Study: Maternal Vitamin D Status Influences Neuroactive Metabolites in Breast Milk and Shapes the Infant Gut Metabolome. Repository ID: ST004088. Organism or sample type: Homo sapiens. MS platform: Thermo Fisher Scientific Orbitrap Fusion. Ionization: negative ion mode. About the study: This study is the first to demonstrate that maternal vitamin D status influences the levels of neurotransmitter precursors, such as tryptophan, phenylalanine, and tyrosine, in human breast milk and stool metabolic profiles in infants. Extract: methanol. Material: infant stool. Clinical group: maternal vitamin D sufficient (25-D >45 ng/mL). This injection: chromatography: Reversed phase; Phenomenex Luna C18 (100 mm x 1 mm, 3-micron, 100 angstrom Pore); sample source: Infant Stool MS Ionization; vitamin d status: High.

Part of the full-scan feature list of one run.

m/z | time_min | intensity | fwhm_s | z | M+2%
145.9307 | 35.76 | 1.2e5 | 7 | - | -
180.9734 | 35.77 | 2.0e4 | 105 | - | -
117.0192 | 35.79 | 9.2e4 | 3 | - | -
218.9862 | 35.79 | 2.8e4 | 62 | - | -
445.2264 | 35.80 | 3.0e4 | 19 | - | -
541.2478 | 35.80 | 2.8e4 | 26 | - | -
318.9686 | 35.81 | 4.1e4 | 19 | - | -
131.0713 | 35.82 | 2.9e4 | 25 | - | -
511.2735 | 35.83 | 3.3e4 | 41 | - | -
362.9825 | 35.85 | 7.3e4 | 7 | - | -
514.2844 | 35.87 | 7.3e4 | 21 | 1 | -
117.0192 | 35.88 | 1.0e5 | 5 | 1 | -
102.9487 | 35.88 | 2.5e4 | 19 | - | -
338.8586 | 35.89 | 3.2e4 | 58 | - | -
415.2157 | 35.89 | 2.2e4 | 22 | 1 | -
362.9565 | 35.90 | 7.4e4 | 24 | - | -
514.2929 | 35.90 | 2.2e4 | 31 | - | -
174.9561 | 35.93 | 8.3e4 | 3 | - | -
318.9684 | 35.93 | 4.1e4 | 26 | - | -
145.0506 | 35.95 | 3.6e4 | 9 | - | -
362.9865 | 35.95 | 2.8e4 | 29 | - | -
176.8433 | 35.96 | 2.8e4 | 83 | - | -
362.9828 | 35.97 | 6.7e4 | 30 | - | -
470.2298 | 36.00 | 1.2e5 | 30 | - | -
513.2892 | 36.00 | 1.1e5 | 34 | - | -
318.9906 | 36.00 | 3.6e4 | 31 | - | -
145.0506 | 36.03 | 3.8e4 | 5 | - | -
318.9706 | 36.05 | 2.7e4 | 13 | - | -
362.9560 | 36.05 | 5.7e4 | 15 | - | -
117.0192 | 36.07 | 9.3e4 | 11 | - | -
129.0557 | 36.07 | 4.3e4 | 37 | - | -
365.8835 | 36.08 | 2.2e4 | 113 | - | -
309.8562 | 36.13 | 4.5e4 | 103 | - | -
145.0506 | 36.14 | 3.8e4 | 3 | - | -
145.0506 | 36.17 | 3.8e4 | 2 | - | -
515.3049 | 36.21 | 2.6e4 | 29 | - | -
336.8584 | 36.23 | 5.8e4 | 82 | 1 | -
117.0192 | 36.25 | 9.3e4 | 3 | - | -
296.6167 | 36.26 | 2.4e4 | 48 | 2 | -
192.9288 | 36.26 | 3.3e4 | 15 | - | -
